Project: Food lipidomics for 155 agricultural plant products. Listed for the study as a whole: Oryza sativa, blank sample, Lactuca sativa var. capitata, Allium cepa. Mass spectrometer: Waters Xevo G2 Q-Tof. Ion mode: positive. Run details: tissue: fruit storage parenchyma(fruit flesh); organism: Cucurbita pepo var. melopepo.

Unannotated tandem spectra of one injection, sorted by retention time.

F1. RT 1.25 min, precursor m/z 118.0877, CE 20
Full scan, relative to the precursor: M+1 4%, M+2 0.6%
118.085 (100), 118.093 (77)

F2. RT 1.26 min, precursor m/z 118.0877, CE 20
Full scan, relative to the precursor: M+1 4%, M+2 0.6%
118.082 (48), 118.090 (100)

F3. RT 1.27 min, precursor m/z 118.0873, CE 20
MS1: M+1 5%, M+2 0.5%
118.084 (100)

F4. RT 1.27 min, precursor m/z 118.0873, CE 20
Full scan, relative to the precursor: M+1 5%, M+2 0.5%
118.090 (100)

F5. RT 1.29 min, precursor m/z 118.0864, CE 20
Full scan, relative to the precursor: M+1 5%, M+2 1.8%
118.082 (100)

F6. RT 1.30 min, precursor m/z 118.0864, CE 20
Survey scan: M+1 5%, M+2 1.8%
118.088 (100)

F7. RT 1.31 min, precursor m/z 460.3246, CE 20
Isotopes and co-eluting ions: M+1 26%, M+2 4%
120.074 (28), 280.252 (21), 280.267 (14), 334.289 (19), 394.289 (22), 395.294 (19), 406.291 (20), 424.302 (100), 424.328 (20), 425.297 (14)

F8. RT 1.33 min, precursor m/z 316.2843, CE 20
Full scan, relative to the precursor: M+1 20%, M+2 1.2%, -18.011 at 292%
104.853 (42), 109.098 (45), 119.084 (40), 123.082 (45), 143.085 (47), 164.885 (100), 208.031 (47), 212.097 (70), 246.228 (51), 316.289 (51)

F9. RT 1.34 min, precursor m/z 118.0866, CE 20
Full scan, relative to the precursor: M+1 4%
118.060 (100), 118.084 (90)

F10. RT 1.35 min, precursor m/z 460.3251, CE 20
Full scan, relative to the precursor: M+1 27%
112.074 (33), 124.076 (23), 132.076 (21), 144.067 (100), 232.197 (48), 283.280 (50), 292.272 (29), 406.282 (19), 407.324 (20), 424.298 (59)

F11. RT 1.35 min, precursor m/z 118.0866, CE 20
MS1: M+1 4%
118.083 (100)

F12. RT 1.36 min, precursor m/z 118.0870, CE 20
118.083 (100), 118.088 (86)

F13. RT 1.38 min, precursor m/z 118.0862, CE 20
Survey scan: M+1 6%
118.085 (100)

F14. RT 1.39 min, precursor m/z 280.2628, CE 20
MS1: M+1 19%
100.073 (23), 117.072 (34), 121.026 (42), 121.032 (35), 123.095 (24), 126.095 (30), 149.021 (48), 149.032 (100), 250.248 (25), 253.263 (43)

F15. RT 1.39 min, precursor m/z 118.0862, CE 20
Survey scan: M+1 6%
118.087 (100), 118.094 (54)

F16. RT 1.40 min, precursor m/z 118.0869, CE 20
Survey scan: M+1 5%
118.084 (100)

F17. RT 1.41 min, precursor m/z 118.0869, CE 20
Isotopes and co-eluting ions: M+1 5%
118.086 (100), 118.093 (90)

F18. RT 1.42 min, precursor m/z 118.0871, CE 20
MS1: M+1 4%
118.085 (100)

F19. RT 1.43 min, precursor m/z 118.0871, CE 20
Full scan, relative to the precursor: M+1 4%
118.083 (100)

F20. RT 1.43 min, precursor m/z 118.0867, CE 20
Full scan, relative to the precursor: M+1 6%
118.092 (100)

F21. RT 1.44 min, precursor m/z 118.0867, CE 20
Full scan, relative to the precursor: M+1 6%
118.091 (100)

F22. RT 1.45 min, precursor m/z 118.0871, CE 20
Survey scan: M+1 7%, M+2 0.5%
118.081 (36), 118.088 (100)

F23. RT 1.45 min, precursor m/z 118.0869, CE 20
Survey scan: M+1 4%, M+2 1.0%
118.100 (100)

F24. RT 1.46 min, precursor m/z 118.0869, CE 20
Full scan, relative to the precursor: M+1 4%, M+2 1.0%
118.087 (100)

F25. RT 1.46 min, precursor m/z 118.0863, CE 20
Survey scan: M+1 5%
103.028 (13), 118.084 (100)

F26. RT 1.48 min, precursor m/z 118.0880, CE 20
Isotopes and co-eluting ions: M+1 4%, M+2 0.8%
118.090 (100)

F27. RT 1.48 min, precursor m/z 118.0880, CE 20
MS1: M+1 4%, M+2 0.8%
118.082 (96), 118.091 (100)

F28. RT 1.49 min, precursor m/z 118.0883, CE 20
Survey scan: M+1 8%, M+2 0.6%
118.094 (100)

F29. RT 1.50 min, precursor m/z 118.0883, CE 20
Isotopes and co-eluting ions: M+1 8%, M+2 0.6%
118.075 (67), 118.090 (100)

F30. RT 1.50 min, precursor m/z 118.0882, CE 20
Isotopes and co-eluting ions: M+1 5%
118.089 (100), 118.098 (87)

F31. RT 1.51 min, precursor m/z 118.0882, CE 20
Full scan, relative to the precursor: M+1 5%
118.093 (100)

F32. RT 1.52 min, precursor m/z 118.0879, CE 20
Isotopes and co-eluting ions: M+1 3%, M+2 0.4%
118.087 (100)

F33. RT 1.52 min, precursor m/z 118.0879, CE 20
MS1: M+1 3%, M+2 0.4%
118.087 (82), 118.096 (36), 118.111 (100)

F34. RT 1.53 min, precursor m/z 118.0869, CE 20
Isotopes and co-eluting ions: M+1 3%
112.277 (21), 118.088 (100)

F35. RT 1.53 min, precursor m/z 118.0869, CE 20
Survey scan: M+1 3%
118.087 (100)

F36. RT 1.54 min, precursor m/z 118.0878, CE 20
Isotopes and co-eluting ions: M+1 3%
106.047 (17), 111.008 (22), 111.110 (26), 118.090 (100)

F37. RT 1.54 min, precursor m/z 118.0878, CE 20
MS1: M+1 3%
118.085 (100)

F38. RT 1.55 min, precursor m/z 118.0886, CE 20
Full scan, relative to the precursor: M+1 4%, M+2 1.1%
118.087 (100)

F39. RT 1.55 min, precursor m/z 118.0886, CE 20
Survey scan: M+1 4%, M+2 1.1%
118.080 (62), 118.086 (100)

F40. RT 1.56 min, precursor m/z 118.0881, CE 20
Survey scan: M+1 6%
109.283 (25), 118.089 (100)

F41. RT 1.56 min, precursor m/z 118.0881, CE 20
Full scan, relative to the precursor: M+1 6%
118.092 (100)

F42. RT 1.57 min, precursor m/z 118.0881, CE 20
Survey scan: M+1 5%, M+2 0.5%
101.103 (100), 118.085 (25)

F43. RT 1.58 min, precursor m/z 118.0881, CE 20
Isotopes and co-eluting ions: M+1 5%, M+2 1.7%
116.706 (100), 118.085 (88)

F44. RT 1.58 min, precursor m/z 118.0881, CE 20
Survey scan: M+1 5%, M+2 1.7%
118.083 (100)

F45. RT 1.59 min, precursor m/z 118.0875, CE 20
100.477 (72), 100.499 (100)

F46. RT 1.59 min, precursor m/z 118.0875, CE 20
118.096 (100)

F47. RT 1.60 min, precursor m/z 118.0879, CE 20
103.390 (100), 118.088 (41)

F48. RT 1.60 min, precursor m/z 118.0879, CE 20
110.172 (100)

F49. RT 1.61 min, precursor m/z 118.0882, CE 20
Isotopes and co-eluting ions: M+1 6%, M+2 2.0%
118.081 (100)

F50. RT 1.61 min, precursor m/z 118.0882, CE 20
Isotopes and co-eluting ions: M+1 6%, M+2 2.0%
118.087 (66), 118.094 (100)

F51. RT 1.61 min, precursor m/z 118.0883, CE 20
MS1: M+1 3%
118.087 (100)

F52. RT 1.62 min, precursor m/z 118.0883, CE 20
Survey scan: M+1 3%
118.092 (100)

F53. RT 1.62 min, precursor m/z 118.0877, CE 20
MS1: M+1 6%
101.094 (100), 118.085 (96)

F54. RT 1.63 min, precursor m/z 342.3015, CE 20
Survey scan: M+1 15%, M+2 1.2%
110.096 (44), 113.064 (38), 121.106 (36), 141.136 (100), 156.186 (46), 156.916 (38), 244.064 (74), 251.266 (44), 280.270 (54), 298.270 (46)

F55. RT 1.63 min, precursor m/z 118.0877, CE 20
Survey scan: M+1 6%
118.085 (53), 118.098 (100)

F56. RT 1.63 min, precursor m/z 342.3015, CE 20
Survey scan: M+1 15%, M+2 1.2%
109.097 (15), 109.110 (63), 121.093 (26), 123.118 (15), 200.245 (17), 276.264 (16), 280.254 (100), 281.279 (25), 294.282 (38), 299.290 (27)

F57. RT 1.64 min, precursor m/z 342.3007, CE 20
107.088 (55), 119.862 (39), 121.087 (66), 123.119 (39), 126.908 (41), 128.950 (44), 155.114 (36), 179.843 (47), 251.245 (100), 298.281 (34)

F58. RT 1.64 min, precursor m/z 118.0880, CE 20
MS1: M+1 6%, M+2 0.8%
118.085 (100)

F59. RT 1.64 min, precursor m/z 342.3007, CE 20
112.124 (89), 119.083 (68), 120.086 (66), 121.084 (87), 124.107 (92), 175.978 (76), 280.278 (71), 281.267 (100), 294.286 (84), 299.271 (82)

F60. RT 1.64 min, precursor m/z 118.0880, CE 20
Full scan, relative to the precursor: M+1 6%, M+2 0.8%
118.090 (100)

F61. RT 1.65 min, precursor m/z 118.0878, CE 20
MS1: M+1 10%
118.083 (100)

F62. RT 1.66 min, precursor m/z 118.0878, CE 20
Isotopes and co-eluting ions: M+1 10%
118.093 (100)

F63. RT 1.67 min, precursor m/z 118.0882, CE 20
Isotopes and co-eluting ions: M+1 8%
118.098 (100)

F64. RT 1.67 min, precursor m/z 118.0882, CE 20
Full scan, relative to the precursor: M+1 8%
118.087 (100)

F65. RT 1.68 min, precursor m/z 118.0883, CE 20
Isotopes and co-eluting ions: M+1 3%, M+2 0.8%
118.087 (100)

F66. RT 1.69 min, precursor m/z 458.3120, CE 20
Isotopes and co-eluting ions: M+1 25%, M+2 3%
107.085 (52), 109.027 (37), 119.091 (24), 121.100 (100), 127.043 (61), 145.067 (25), 145.105 (35), 185.126 (20), 261.222 (95), 370.258 (20)

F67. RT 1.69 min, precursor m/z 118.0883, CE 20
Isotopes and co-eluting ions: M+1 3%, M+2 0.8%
118.085 (100)

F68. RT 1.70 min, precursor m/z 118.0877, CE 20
118.091 (100)

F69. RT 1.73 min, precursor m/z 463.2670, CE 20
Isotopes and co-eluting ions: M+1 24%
123.079 (3), 124.069 (6), 152.066 (4), 184.079 (3), 185.052 (3), 278.919 (4), 281.052 (4), 295.209 (3), 349.280 (3), 463.270 (100)

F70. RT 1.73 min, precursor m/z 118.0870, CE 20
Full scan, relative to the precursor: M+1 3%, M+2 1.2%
118.093 (100)

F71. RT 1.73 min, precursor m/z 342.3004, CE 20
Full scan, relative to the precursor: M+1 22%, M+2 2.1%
105.039 (52), 112.118 (100), 126.137 (71), 167.146 (70), 250.267 (48), 280.254 (83), 280.269 (59), 281.272 (62), 298.274 (84), 342.298 (78)

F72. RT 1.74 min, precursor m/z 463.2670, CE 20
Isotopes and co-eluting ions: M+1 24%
109.098 (4), 160.112 (4), 168.076 (4), 180.147 (3), 184.066 (4), 233.158 (4), 365.020 (6), 380.299 (4), 445.239 (3), 463.269 (100)

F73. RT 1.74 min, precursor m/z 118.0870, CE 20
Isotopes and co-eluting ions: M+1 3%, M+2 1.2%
118.090 (100)

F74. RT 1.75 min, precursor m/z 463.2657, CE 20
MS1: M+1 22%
113.022 (4), 128.070 (4), 135.011 (4), 140.064 (7), 171.079 (16), 283.256 (9), 332.917 (7), 378.285 (4), 445.335 (4), 463.267 (100)

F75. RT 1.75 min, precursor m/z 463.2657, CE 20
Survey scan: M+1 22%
179.144 (48), 185.039 (71), 188.095 (57), 263.183 (100), 283.021 (48), 333.274 (45), 350.264 (64), 351.279 (86), 385.302 (64), 391.113 (79)

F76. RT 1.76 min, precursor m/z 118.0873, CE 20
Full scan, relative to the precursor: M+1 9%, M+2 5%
118.086 (100), 118.090 (52)

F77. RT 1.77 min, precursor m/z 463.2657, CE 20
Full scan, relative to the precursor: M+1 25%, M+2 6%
188.094 (4), 207.041 (5), 254.016 (3), 301.843 (3), 380.676 (2), 380.771 (3), 404.234 (2), 426.297 (3), 445.344 (2), 463.264 (100)

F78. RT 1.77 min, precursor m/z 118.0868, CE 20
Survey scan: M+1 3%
118.088 (100)

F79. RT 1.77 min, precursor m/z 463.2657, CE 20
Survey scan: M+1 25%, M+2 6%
110.067 (14), 112.078 (4), 125.065 (4), 171.141 (5), 281.048 (4), 283.278 (17), 349.264 (4), 426.316 (4), 426.336 (4), 463.261 (100)

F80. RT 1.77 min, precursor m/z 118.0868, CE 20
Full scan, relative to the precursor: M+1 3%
118.091 (100)

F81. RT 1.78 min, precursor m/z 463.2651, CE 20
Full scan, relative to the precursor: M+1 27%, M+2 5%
120.089 (4), 180.148 (4), 193.037 (3), 207.031 (3), 225.035 (4), 357.319 (5), 444.325 (4), 445.321 (4), 445.342 (4), 463.268 (100)

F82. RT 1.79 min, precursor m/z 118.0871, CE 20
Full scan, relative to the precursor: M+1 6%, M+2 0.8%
118.086 (100)

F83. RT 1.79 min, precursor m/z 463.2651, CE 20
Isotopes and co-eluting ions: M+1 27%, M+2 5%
125.134 (2), 133.084 (2), 223.058 (2), 270.923 (2), 284.970 (2), 301.207 (14), 420.267 (2), 463.268 (100)

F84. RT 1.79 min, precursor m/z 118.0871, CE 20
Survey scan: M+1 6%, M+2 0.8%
118.090 (100)

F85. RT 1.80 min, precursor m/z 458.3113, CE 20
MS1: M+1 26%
107.081 (15), 109.024 (44), 109.031 (20), 119.082 (100), 127.038 (74), 145.054 (18), 159.114 (19), 161.089 (22), 161.134 (18), 441.316 (16)

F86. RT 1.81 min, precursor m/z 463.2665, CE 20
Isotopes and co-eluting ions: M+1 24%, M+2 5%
151.147 (3), 215.062 (4), 223.059 (5), 242.821 (3), 280.239 (3), 281.063 (3), 314.229 (3), 343.193 (3), 444.310 (6), 463.262 (100)

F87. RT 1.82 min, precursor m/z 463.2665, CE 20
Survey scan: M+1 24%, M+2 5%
109.108 (15), 139.116 (16), 142.080 (14), 158.060 (16), 171.151 (13), 178.068 (21), 197.918 (17), 302.164 (16), 320.808 (12), 463.264 (100)

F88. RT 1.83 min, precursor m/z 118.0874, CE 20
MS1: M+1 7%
118.088 (100)

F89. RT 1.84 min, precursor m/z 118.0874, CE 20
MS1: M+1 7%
118.075 (100), 118.085 (26)

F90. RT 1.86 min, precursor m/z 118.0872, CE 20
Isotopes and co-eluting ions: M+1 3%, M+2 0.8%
118.093 (100)

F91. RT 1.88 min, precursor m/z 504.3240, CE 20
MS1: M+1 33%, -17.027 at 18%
263.051 (41), 264.048 (8), 319.108 (62), 375.168 (100), 376.164 (14), 376.190 (9), 431.229 (57), 432.235 (16), 487.295 (21), 488.340 (13)

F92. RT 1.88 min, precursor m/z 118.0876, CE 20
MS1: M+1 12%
118.080 (37), 118.088 (100), 118.100 (68)

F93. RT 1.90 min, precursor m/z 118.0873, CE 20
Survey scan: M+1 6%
118.083 (100)

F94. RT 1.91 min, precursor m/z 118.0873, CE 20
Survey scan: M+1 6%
118.089 (100)

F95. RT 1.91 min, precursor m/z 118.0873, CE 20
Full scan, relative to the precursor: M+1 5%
118.084 (100), 118.090 (58)

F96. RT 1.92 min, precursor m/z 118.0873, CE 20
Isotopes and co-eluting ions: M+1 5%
118.084 (100)

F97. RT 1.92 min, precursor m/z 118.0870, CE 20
111.743 (18), 118.088 (100)

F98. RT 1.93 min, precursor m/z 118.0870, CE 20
118.082 (48), 118.089 (100)

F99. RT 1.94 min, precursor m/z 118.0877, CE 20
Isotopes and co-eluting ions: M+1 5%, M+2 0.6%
118.080 (100), 118.086 (83)

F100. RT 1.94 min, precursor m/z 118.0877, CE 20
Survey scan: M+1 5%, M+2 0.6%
118.093 (100)

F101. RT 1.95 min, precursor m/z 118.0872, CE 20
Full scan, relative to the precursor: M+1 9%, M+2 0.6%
118.086 (100)

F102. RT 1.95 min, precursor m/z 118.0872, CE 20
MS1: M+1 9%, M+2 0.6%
118.090 (100)

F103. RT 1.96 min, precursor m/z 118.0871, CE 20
118.089 (100)

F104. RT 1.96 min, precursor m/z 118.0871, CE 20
118.086 (100)

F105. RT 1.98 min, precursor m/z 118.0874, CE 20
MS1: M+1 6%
118.093 (100)

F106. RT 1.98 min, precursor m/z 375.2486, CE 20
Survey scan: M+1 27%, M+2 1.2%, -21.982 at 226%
198.927 (100), 289.334 (84)

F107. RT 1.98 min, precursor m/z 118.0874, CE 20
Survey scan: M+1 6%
118.083 (100), 118.090 (64)

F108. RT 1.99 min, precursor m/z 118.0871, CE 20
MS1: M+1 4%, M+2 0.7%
118.091 (100)

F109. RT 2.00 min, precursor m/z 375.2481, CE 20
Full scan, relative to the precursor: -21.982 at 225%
261.158 (100)

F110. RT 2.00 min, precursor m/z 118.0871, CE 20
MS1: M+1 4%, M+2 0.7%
118.084 (100)

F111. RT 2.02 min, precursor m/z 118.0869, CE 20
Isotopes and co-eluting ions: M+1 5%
118.084 (100)

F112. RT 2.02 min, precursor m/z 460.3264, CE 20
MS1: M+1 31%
108.041 (33), 108.090 (20), 127.034 (22), 133.094 (47), 145.104 (23), 162.130 (34), 215.132 (24), 251.154 (26), 305.235 (21), 387.127 (100)

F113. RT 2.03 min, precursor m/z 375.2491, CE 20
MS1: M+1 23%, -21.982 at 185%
121.033 (47), 121.067 (70), 133.059 (49), 133.100 (51), 151.152 (100), 201.119 (45), 241.215 (45), 268.992 (53), 270.863 (55)

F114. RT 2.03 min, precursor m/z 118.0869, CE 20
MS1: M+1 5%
118.084 (100), 118.093 (40)

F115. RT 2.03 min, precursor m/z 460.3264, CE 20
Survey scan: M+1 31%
108.910 (40), 109.101 (31), 121.028 (25), 127.044 (25), 145.057 (52), 173.125 (31), 223.066 (31), 247.165 (22), 251.145 (100), 387.132 (28)

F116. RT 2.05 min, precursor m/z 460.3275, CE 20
105.075 (23), 109.027 (31), 109.104 (21), 123.123 (25), 135.116 (31), 175.148 (32), 264.243 (43), 295.157 (40), 343.253 (78), 371.253 (100)

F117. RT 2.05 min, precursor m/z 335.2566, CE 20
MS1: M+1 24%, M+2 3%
109.100 (43), 109.108 (45), 119.084 (72), 121.075 (38), 121.098 (100), 121.110 (43), 147.119 (38), 161.130 (47), 221.037 (57), 237.223 (64)

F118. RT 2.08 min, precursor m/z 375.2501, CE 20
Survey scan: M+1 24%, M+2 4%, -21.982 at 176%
102.010 (88), 172.872 (91), 178.977 (76), 233.759 (100), 253.862 (55)
